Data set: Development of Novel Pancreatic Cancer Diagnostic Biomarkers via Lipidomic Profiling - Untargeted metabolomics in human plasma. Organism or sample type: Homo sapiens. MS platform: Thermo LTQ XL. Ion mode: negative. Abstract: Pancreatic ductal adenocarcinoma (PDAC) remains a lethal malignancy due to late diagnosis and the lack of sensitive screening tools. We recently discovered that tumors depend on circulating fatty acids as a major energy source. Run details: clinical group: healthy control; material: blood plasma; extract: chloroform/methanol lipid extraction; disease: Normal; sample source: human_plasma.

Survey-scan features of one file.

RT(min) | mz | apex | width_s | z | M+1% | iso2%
0.19 | 105.0 | 5.6e4 | 14 | - | - | -
0.47 | 105.0 | 5.6e4 | 4 | - | - | -
0.60 | 105.0 | 4.5e4 | 6 | - | - | -
0.77 | 91.0 | 3.6e5 | 2 | - | - | -
0.85 | 306.9 | 4.7e4 | 7 | - | - | -
1.00 | 91.0 | 2.1e5 | 5 | - | - | -
1.01 | 105.0 | 1.3e5 | 3 | - | - | -
1.04 | 160.8 | 7.0e5 | 3 | - | - | -
1.04 | 162.8 | 6.3e5 | 3 | - | - | -
1.04 | 164.9 | 2.2e5 | 2 | - | - | -
1.07 | 94.9 | 1.7e6 | 7 | - | - | -
1.07 | 96.9 | 3.0e5 | 4 | - | - | -
1.08 | 92.9 | 1.3e6 | 7 | - | - | -
1.08 | 150.9 | 1.2e6 | 4 | - | - | -
1.08 | 152.9 | 1.2e6 | 4 | - | - | -
1.08 | 268.8 | 9.4e5 | 4 | - | - | -
1.08 | 210.8 | 7.0e5 | 4 | - | - | -
1.08 | 266.8 | 6.3e5 | 4 | - | - | -
1.08 | 270.8 | 6.0e5 | 4 | - | - | -
1.08 | 208.8 | 5.7e5 | 4 | - | - | -
1.08 | 154.9 | 3.9e5 | 3 | - | - | -
1.08 | 212.8 | 3.5e5 | 3 | - | - | -
1.09 | 215.0 | 3.5e6 | 9 | - | - | -
1.09 | 217.0 | 1.1e6 | 9 | - | - | -
1.10 | 187.0 | 1.1e6 | 8 | - | - | -
1.12 | 160.9 | 4.0e5 | 9 | - | - | -
1.12 | 220.9 | 3.3e5 | 6 | - | - | -
1.12 | 218.9 | 3.2e5 | 6 | - | - | -
1.12 | 278.8 | 2.4e5 | 4 | - | - | -
1.13 | 179.1 | 1.5e6 | 12 | - | - | -
1.13 | 225.1 | 1.2e6 | 10 | - | - | -
1.16 | 209.1 | 3.0e5 | 10 | - | - | -
1.18 | 228.9 | 3.2e5 | 10 | - | - | -
1.20 | 230.9 | 2.1e5 | 5 | - | - | -
1.21 | 103.0 | 1.8e6 | 12 | - | - | -
1.21 | 105.0 | 5.8e5 | 12 | - | - | -
1.21 | 238.9 | 4.9e5 | 7 | - | - | -
1.21 | 170.9 | 4.1e5 | 10 | - | - | -
1.21 | 91.0 | 2.8e5 | 7 | - | - | -
1.22 | 113.0 | 3.0e6 | 8 | - | - | -
